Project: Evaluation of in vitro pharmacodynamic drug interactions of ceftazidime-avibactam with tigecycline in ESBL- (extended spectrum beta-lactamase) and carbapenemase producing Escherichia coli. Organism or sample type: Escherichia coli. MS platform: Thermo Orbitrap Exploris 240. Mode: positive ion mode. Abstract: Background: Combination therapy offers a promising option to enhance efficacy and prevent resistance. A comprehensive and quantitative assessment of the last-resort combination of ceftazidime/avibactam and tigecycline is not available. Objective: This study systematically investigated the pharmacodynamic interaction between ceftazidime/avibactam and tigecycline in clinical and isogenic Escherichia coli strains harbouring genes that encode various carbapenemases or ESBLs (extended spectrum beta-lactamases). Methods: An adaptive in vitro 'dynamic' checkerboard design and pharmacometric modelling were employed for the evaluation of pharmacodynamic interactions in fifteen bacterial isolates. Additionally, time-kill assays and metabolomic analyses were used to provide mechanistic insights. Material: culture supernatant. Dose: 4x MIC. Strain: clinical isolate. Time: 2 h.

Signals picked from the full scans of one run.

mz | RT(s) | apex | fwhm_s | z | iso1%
232.1618 | 250 | 9.6e5 | 24 | - | -
663.3224 | 250 | 8.9e5 | 14 | - | -
392.1925 | 250 | 7.6e5 | 8 | - | -
106.0497 | 251 | 6.1e5 | 38 | - | -
230.1651 | 252 | 1.2e6 | 8 | - | -
311.1599 | 252 | 1.2e6 | 20 | - | -
229.1728 | 252 | 8.7e5 | 12 | - | -
584.3000 | 252 | 6.4e5 | 21 | - | -
74.0711 | 253 | 4.0e6 | 4 | - | -
656.3648 | 253 | 9.5e5 | 14 | - | -
229.1268 | 254 | 6.7e5 | 15 | - | -
296.1795 | 254 | 6.2e5 | 17 | - | -
635.4116 | 255 | 5.2e6 | 14 | 1 | 30
229.2019 | 255 | 3.4e6 | 17 | 1 | 13
583.2963 | 255 | 2.0e6 | 20 | - | -
583.3918 | 255 | 1.2e6 | 7 | 1 | 27
183.1490 | 255 | 2.3e6 | 20 | - | -
530.3541 | 255 | 1.5e6 | 34 | - | -
587.3870 | 255 | 1.5e6 | 8 | - | -
467.2971 | 255 | 9.7e5 | 6 | - | -
74.0711 | 256 | 5.3e6 | 6 | - | -
120.0806 | 256 | 4.8e6 | 10 | - | -
251.1365 | 256 | 1.9e6 | 17 | - | -
578.3209 | 256 | 1.1e6 | 27 | - | -
543.3603 | 256 | 1.0e6 | 9 | - | -
458.3050 | 256 | 9.9e5 | 16 | - | -
432.1892 | 256 | 9.2e5 | 18 | - | -
669.3957 | 256 | 8.9e5 | 10 | 1 | 46
554.3541 | 256 | 7.9e5 | 21 | - | -
270.1809 | 256 | 6.7e5 | 19 | - | -
416.2154 | 257 | 1.1e6 | 17 | - | -
267.1101 | 257 | 7.4e5 | 16 | - | -
228.4181 | 259 | 1.2e6 | 9 | - | -
346.2332 | 259 | 8.8e5 | 15 | - | -
624.3857 | 259 | 7.9e5 | 13 | - | -
558.3125 | 259 | 7.4e5 | 14 | - | -
539.3181 | 260 | 5.8e6 | 23 | 1 | 32
229.1324 | 260 | 1.2e6 | 4 | - | -
229.0616 | 260 | 1.0e6 | 10 | - | -
562.3256 | 260 | 9.1e5 | 16 | - | -
229.1726 | 261 | 1.8e6 | 6 | - | -
607.3804 | 261 | 1.7e6 | 8 | 1 | 31
620.3641 | 261 | 8.2e5 | 11 | - | -
229.2450 | 261 | 7.6e5 | 25 | - | -
725.4425 | 261 | 7.0e5 | 11 | - | -
686.3594 | 261 | 6.5e5 | 16 | - | -
561.3001 | 261 | 6.4e5 | 21 | - | -
71.0683 | 261 | 6.2e5 | 7 | - | -
214.1185 | 262 | 2.1e6 | 12 | - | -
230.1651 | 262 | 1.2e6 | 7 | - | -
552.2786 | 263 | 9.0e5 | 18 | - | -
229.1280 | 263 | 6.3e5 | 13 | - | -
242.1759 | 263 | 5.7e5 | 8 | - | -
70.0638 | 264 | 6.4e6 | 5 | - | -
698.4433 | 264 | 2.6e6 | 14 | 1 | 32
334.1793 | 264 | 1.4e6 | 10 | - | -
611.3750 | 264 | 6.0e5 | 16 | - | -
229.1054 | 265 | 2.4e6 | 17 | - | -
229.1684 | 265 | 1.7e6 | 8 | - | -
755.5010 | 265 | 1.3e6 | 11 | 1 | 34
181.0970 | 265 | 9.9e5 | 15 | - | -
701.4430 | 265 | 8.8e5 | 14 | - | -
212.0739 | 266 | 1.8e6 | 15 | - | -
742.4695 | 266 | 1.5e6 | 15 | 1 | 50
230.1667 | 266 | 8.9e5 | 8 | - | -
244.1923 | 266 | 8.5e5 | 9 | - | -
314.2182 | 266 | 6.0e5 | 13 | - | -
711.4749 | 267 | 1.9e6 | 8 | 1 | 44
229.2031 | 267 | 1.7e6 | 11 | - | -
508.2524 | 267 | 8.0e5 | 20 | - | -
132.0979 | 267 | 7.7e5 | 7 | - | -
167.0894 | 268 | 5.5e6 | 9 | - | -
423.2598 | 268 | 3.0e6 | 28 | 1 | 23
417.2162 | 268 | 2.0e6 | 16 | - | -
633.3961 | 268 | 6.8e5 | 7 | - | -
472.3028 | 268 | 5.7e5 | 15 | - | -
225.1597 | 269 | 4.6e6 | 11 | 1 | 18
299.1597 | 269 | 1.9e6 | 8 | - | -
243.1829 | 269 | 1.7e6 | 9 | 1 | 12
527.3068 | 269 | 1.3e6 | 6 | - | -
492.2785 | 269 | 7.5e5 | 19 | - | -
536.3048 | 269 | 7.5e5 | 18 | - | -
540.3375 | 269 | 6.8e5 | 14 | - | -
202.1266 | 269 | 5.9e5 | 15 | - | -
599.3389 | 269 | 5.8e5 | 17 | - | -
714.4748 | 269 | 5.7e5 | 10 | - | -
72.0806 | 270 | 2.3e6 | 6 | - | -
392.2176 | 270 | 2.1e6 | 20 | 1 | 36
158.0963 | 270 | 1.9e6 | 8 | - | -
358.2081 | 270 | 1.5e6 | 10 | 1 | 15
221.0918 | 270 | 1.4e6 | 16 | - | -
559.3806 | 270 | 1.3e6 | 13 | - | -
173.1395 | 270 | 1.0e6 | 10 | - | -
685.4092 | 270 | 6.9e5 | 15 | - | -
201.1232 | 271 | 5.0e6 | 15 | - | -
173.1283 | 271 | 4.0e6 | 17 | - | -
663.4276 | 271 | 2.1e6 | 12 | 1 | 30
214.0861 | 271 | 2.1e6 | 7 | - | -
562.3700 | 271 | 1.0e6 | 30 | - | -
136.0754 | 271 | 7.2e5 | 4 | - | -
130.0973 | 272 | 6.9e5 | 8 | - | -
473.2964 | 273 | 3.5e6 | 21 | 1 | 33
626.3749 | 273 | 2.2e6 | 11 | 1 | 35
433.2442 | 273 | 8.2e5 | 14 | - | -
264.1351 | 273 | 7.9e5 | 9 | - | -
188.0704 | 273 | 6.0e5 | 7 | - | -
132.0983 | 274 | 1.4e6 | 12 | - | -
136.0754 | 274 | 1.3e6 | 4 | - | -
134.1174 | 274 | 8.2e5 | 8 | - | -
295.1531 | 274 | 7.9e5 | 6 | - | -
350.1741 | 275 | 2.2e6 | 16 | - | -
103.0541 | 275 | 1.5e6 | 6 | - | -
287.1711 | 277 | 1.7e6 | 21 | 1 | 21
589.3221 | 277 | 1.4e6 | 9 | 1 | 37
207.0875 | 277 | 1.3e6 | 11 | - | -
414.2343 | 277 | 6.6e5 | 42 | - | -
354.2133 | 277 | 6.3e5 | 6 | - | -
311.1023 | 278 | 5.0e6 | 11 | 1 | 21
166.0813 | 278 | 2.1e6 | 6 | - | -
557.2962 | 278 | 1.9e6 | 11 | 1 | 36
302.2070 | 278 | 1.8e6 | 15 | - | -
564.3384 | 278 | 1.2e6 | 15 | - | -
566.2715 | 278 | 6.2e5 | 9 | - | -
104.0527 | 278 | 6.1e5 | 24 | - | -
296.1622 | 278 | 6.0e5 | 14 | - | -
522.2553 | 278 | 5.9e5 | 9 | 1 | 44
278.1383 | 278 | 5.8e5 | 6 | - | -
523.3119 | 279 | 2.8e6 | 13 | 1 | 33
72.0806 | 279 | 2.4e6 | 6 | - | -
546.3490 | 279 | 2.1e6 | 50 | - | -
120.0653 | 279 | 1.1e6 | 7 | - | -
429.2704 | 279 | 7.2e5 | 27 | - | -
297.1263 | 279 | 5.9e5 | 15 | - | -
666.3332 | 280 | 7.4e5 | 9 | - | -
120.0774 | 280 | 6.3e5 | 14 | - | -
317.1467 | 280 | 6.1e5 | 9 | - | -
187.1439 | 281 | 2.8e6 | 15 | - | -
65.7850 | 281 | 1.2e6 | 8 | - | -
263.1213 | 281 | 9.9e5 | 4 | - | -
166.0763 | 281 | 8.0e5 | 12 | - | -
72.0806 | 282 | 1.6e6 | 7 | - | -
334.1394 | 282 | 6.1e5 | 7 | - | -
103.0541 | 282 | 3.4e6 | 9 | - | -
600.3229 | 282 | 1.1e6 | 27 | - | -
333.1441 | 282 | 1.1e6 | 13 | - | -
561.2906 | 282 | 1.1e6 | 5 | - | -
595.2753 | 282 | 1.0e6 | 9 | - | -
255.1699 | 282 | 5.7e5 | 26 | - | -
370.1735 | 283 | 3.8e6 | 24 | 1 | 19
457.3016 | 283 | 3.2e6 | 15 | - | -
354.1995 | 283 | 3.0e6 | 23 | 1 | 23
251.1364 | 283 | 1.5e6 | 15 | - | -
468.2811 | 283 | 9.0e5 | 13 | - | -
302.1324 | 283 | 6.7e5 | 11 | - | -
355.2336 | 283 | 6.6e5 | 15 | - | -
288.1485 | 284 | 2.7e6 | 13 | - | -
526.2736 | 284 | 1.8e6 | 13 | - | -
263.1555 | 284 | 1.4e6 | 13 | - | -
236.0916 | 284 | 9.1e5 | 14 | - | -
523.2390 | 284 | 8.7e5 | 18 | - | -
547.3524 | 284 | 5.9e5 | 27 | - | -
263.1458 | 285 | 7.1e6 | 16 | - | -
491.2859 | 285 | 5.7e6 | 14 | 1 | 29
264.1353 | 285 | 5.2e6 | 9 | - | -
192.1017 | 285 | 4.0e6 | 17 | 1 | 14
126.1007 | 285 | 2.6e6 | 16 | - | -
263.0795 | 285 | 2.2e6 | 7 | 1 | 17
107.0490 | 285 | 1.3e6 | 12 | - | -
471.2918 | 285 | 9.9e5 | 26 | - | -
538.2583 | 285 | 7.2e5 | 11 | - | -
131.0490 | 286 | 3.3e6 | 15 | - | -
314.2071 | 286 | 2.7e6 | 30 | - | -
178.0861 | 286 | 1.1e6 | 9 | - | -
149.0595 | 287 | 6.6e6 | 16 | 1 | 11
525.2701 | 287 | 6.4e6 | 13 | - | -
264.1359 | 287 | 5.4e6 | 14 | - | -
285.1206 | 287 | 2.8e6 | 12 | - | -
229.1485 | 287 | 2.3e6 | 7 | - | -
65.7851 | 287 | 2.2e6 | 13 | - | -
167.0833 | 287 | 2.1e6 | 16 | - | -
190.0861 | 287 | 1.8e6 | 14 | - | -
228.4163 | 287 | 1.6e6 | 12 | - | -
581.3365 | 287 | 8.4e5 | 11 | - | -
257.1852 | 287 | 6.3e5 | 11 | - | -
547.2519 | 287 | 5.9e5 | 8 | - | -
537.2548 | 288 | 2.8e6 | 15 | - | -
576.3383 | 288 | 2.4e6 | 17 | 1 | 34
268.1328 | 288 | 1.9e6 | 13 | - | -
513.2679 | 288 | 8.2e5 | 11 | - | -
302.0976 | 288 | 7.0e5 | 11 | - | -
118.0649 | 288 | 6.8e5 | 8 | - | -
121.0646 | 288 | 6.6e5 | 8 | - | -
554.3175 | 288 | 5.8e5 | 27 | - | -
263.1501 | 289 | 4.8e6 | 12 | - | -
103.0541 | 289 | 4.3e6 | 7 | - | -
166.0896 | 289 | 3.9e6 | 7 | - | -
263.1527 | 289 | 2.7e6 | 8 | - | -
263.1961 | 289 | 2.2e6 | 11 | - | -
166.1156 | 289 | 1.4e6 | 7 | - | -
542.3541 | 289 | 1.3e6 | 19 | - | -
